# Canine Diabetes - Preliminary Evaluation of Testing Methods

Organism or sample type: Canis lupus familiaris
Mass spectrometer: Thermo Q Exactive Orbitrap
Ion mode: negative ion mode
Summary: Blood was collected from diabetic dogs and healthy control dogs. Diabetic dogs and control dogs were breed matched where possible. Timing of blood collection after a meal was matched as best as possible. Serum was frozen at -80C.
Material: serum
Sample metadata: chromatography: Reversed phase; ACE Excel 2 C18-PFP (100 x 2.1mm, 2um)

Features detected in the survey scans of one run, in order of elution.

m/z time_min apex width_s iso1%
120.0205 0.06 6.4e5 1 -
128.0105 0.06 5.4e5 1 -
108.0204 0.06 5.2e5 1 -
143.0363 0.06 4.0e5 1 -
133.0521 0.06 3.4e5 1 -
119.0251 0.06 2.5e5 1 -
124.0154 0.06 2.3e5 1 -
121.0286 0.06 2.3e5 1 -
104.0254 0.06 1.6e5 1 -
126.9052 0.06 1.1e5 1 -
145.0269 0.06 6.5e5 1 -
119.0364 0.06 5.1e5 1 -
175.0374 0.06 5.1e5 1 -
121.0157 0.06 4.8e5 1 -
159.0425 0.06 4.7e5 1 -
160.0271 0.06 4.0e5 1 -
135.0315 0.06 3.8e5 1 -
110.0360 0.06 3.7e5 2 -
174.0534 0.06 3.6e5 1 -
90.0094 0.06 3.5e5 1 -
134.0474 0.06 3.1e5 1 -
200.0441 0.06 3.0e5 1 -
144.0317 0.06 2.9e5 1 -
94.0044 0.06 2.8e5 1 -
165.9060 0.06 2.8e5 1 -
126.9361 0.06 2.4e5 1 -
188.0328 0.06 2.3e5 1 -
184.0377 0.06 2.3e5 1 -
83.0358 0.06 2.0e5 1 -
199.0487 0.06 1.9e5 1 -
189.0532 0.06 1.9e5 1 -
202.0486 0.06 1.8e5 1 -
187.0376 0.06 1.7e5 1 -
148.0267 0.06 1.7e5 1 -
174.0422 0.06 1.6e5 1 -
227.0550 0.06 1.6e5 1 -
202.0594 0.06 1.6e5 1 -
82.0406 0.06 1.5e5 1 -
177.0531 0.06 1.5e5 1 -
194.0305 0.06 1.5e5 1 -
189.0643 0.06 1.5e5 1 -
203.9370 0.06 1.4e5 1 -
217.0592 0.06 1.4e5 1 -
173.0581 0.06 1.3e5 1 -
96.0200 0.06 1.3e5 1 -
176.0215 0.06 1.3e5 1 -
186.0534 0.06 1.2e5 1 -
218.0426 0.06 1.2e5 1 -
179.0571 0.06 1.1e5 1 -
201.0643 0.06 1.1e5 1 -
80.9164 0.06 1.1e5 1 -
78.9184 0.06 1.1e5 1 -
236.0648 0.06 1.1e5 1 -
203.0320 0.06 1.0e5 1 -
212.0439 0.06 1.0e5 1 -
214.0596 0.06 1.0e5 1 -
197.0428 0.06 1.0e5 1 -
201.0532 0.06 9.4e4 1 -
160.0628 0.06 9.3e4 1 -
198.0535 0.06 9.2e4 1 -
228.0389 0.06 9.0e4 1 -
215.0437 0.06 8.4e4 1 -
214.0484 0.06 8.2e4 1 -
232.0701 0.06 7.9e4 1 -
148.0631 0.06 7.6e4 1 -
200.0691 0.06 7.5e4 1 -
229.0593 0.06 7.2e4 1 -
226.0596 0.06 7.2e4 1 -
174.8872 0.06 4.0e5 1 -
134.8948 0.06 4.0e5 1 -
84.9508 0.06 3.8e5 1 -
163.9084 0.06 3.8e5 1 -
163.8976 0.06 3.6e5 1 -
828.5758 0.06 3.3e5 1 54
165.0413 0.06 2.4e5 1 -
149.9945 0.06 2.3e5 1 -
826.5608 0.06 2.0e5 1 -
123.9022 0.06 2.0e5 2 -
852.5757 0.06 1.6e5 1 -
114.9898 0.06 1.4e5 1 -
125.9000 0.06 1.3e5 2 -
162.9825 0.06 8.0e4 2 -
123.0565 0.06 7.3e4 1 -
114.9339 0.07 5.5e5 1 -
146.9233 0.07 3.7e5 1 -
109.9860 0.07 3.5e5 1 -
384.9354 0.07 3.2e5 1 -
118.9270 0.07 2.5e5 1 -
99.9255 0.07 2.3e5 1 -
129.9759 0.07 1.8e5 1 -
194.9242 0.07 1.7e5 1 -
452.9232 0.07 1.7e5 1 -
260.9162 0.07 1.6e5 1 -
148.9189 0.07 1.5e5 1 -
328.9039 0.07 1.4e5 1 -
216.8536 0.07 1.4e5 1 -
320.8885 0.07 1.4e5 1 -
396.8912 0.07 1.1e5 1 -
91.0299 0.07 9.1e4 2 -
384.8622 0.07 8.0e4 1 -
102.9328 0.07 7.3e4 1 -
258.9157 0.07 5.3e5 1 -
326.9035 0.07 3.9e5 1 -
132.8680 0.07 3.6e5 2 -
134.8655 0.07 3.3e5 2 -
394.8909 0.07 3.0e5 1 -
310.9312 0.07 2.7e5 1 -
128.9597 0.07 2.3e5 1 -
121.0296 0.07 1.7e5 1 -
113.9808 0.07 1.6e5 2 -
378.9188 0.07 1.6e5 1 -
143.9238 0.07 1.4e5 1 -
139.8972 0.07 1.2e5 1 -
264.9345 0.07 1.1e5 1 -
136.8629 0.07 1.1e5 2 -
137.0242 0.07 9.5e4 1 -
232.9147 0.07 9.3e4 5 -
109.0407 0.07 5.4e5 2 -
122.0362 0.07 5.4e5 1 -
143.9390 0.07 4.9e5 1 -
107.0251 0.07 3.2e5 1 -
125.0357 0.07 3.1e5 1 -
152.9785 0.07 2.8e5 4 -
178.9777 0.07 2.8e5 1 -
111.0201 0.07 2.7e5 1 -
140.0467 0.07 2.1e5 1 -
231.9315 0.07 2.1e5 3 14
164.9570 0.07 2.0e5 1 -
102.9489 0.07 2.0e5 2 -
152.0466 0.07 2.0e5 1 -
123.0201 0.07 2.0e5 1 -
163.0627 0.07 1.9e5 1 -
124.0278 0.07 1.6e5 2 -
95.0248 0.07 1.5e5 1 -
240.9109 0.07 1.5e5 1 -
137.0356 0.07 1.5e5 1 -
127.0514 0.07 1.3e5 1 -
164.0468 0.07 1.3e5 1 -
140.9862 0.07 1.2e5 3 -
308.8640 0.07 1.2e5 1 -
150.9829 0.07 1.0e5 1 -
255.9163 0.07 9.5e4 1 -
97.0404 0.07 9.3e4 2 -
177.9000 0.07 8.8e4 2 -
154.9743 0.07 7.9e4 2 -
207.9312 0.07 7.8e4 1 -
130.0146 0.08 4.0e5 9 -
114.0196 0.08 1.7e5 28 -
155.9915 0.08 1.3e5 1 -
98.0245 0.08 1.1e5 24 -
102.0196 0.08 8.4e4 16 -
157.0255 0.08 8.3e4 2 -
139.0151 0.08 7.3e4 1 -
103.0034 0.08 2.6e5 13 -
112.0040 0.08 1.4e5 16 -
199.9812 0.08 9.0e4 2 -
229.9159 0.08 8.2e4 6 -
344.8799 0.09 9.4e4 23 -
185.9131 0.09 1.5e5 2 -
161.0456 0.10 1.8e5 8 6
207.0509 0.10 1.5e5 8 9
92.0250 0.10 3.5e5 3 -
166.9243 0.10 1.2e5 22 -
88.9651 0.10 1.0e5 2 -
178.8840 0.11 1.7e5 30 -
115.9990 0.11 7.4e4 21 -
162.8391 0.12 6.2e5 12 3
80.9744 0.12 1.7e5 19 -
82.9714 0.12 9.0e4 17 -
164.9272 0.13 3.6e5 30 2
197.8080 0.13 2.0e5 6 -
195.8109 0.13 1.7e5 9 -
199.8050 0.13 1.1e5 6 -
255.8221 0.13 8.2e4 21 -
100.9880 0.14 7.2e4 4 -
92.0250 0.15 5.2e5 9 -
72.9925 0.15 5.1e5 32 -
103.0147 0.16 1.8e5 32 -
208.9169 0.17 7.3e4 32 -
138.0309 0.17 1.5e5 12 -
75.0082 0.19 1.2e5 33 -
100.9879 0.21 8.2e4 6 -
88.9653 0.22 1.5e5 8 -
92.0067 0.22 1.4e5 9 -
257.8191 0.22 8.0e4 31 -
100.9879 0.27 7.7e4 3 -
92.0067 0.31 1.4e5 12 -
100.9880 0.35 1.0e5 7 -
307.9290 0.35 8.1e4 31 -
198.9363 0.36 1.8e5 32 -
221.9407 0.36 7.6e4 32 -
88.8990 0.39 8.8e4 3 -
89.0752 0.40 1.3e5 2 -
186.9649 0.40 1.6e5 31 -
117.9863 0.41 1.5e5 31 -
100.9879 0.42 8.9e4 4 -
178.9834 0.44 2.0e5 26 4
89.0750 0.44 9.6e4 2 -
88.9653 0.45 1.7e5 24 -
196.9206 0.46 8.2e4 32 -
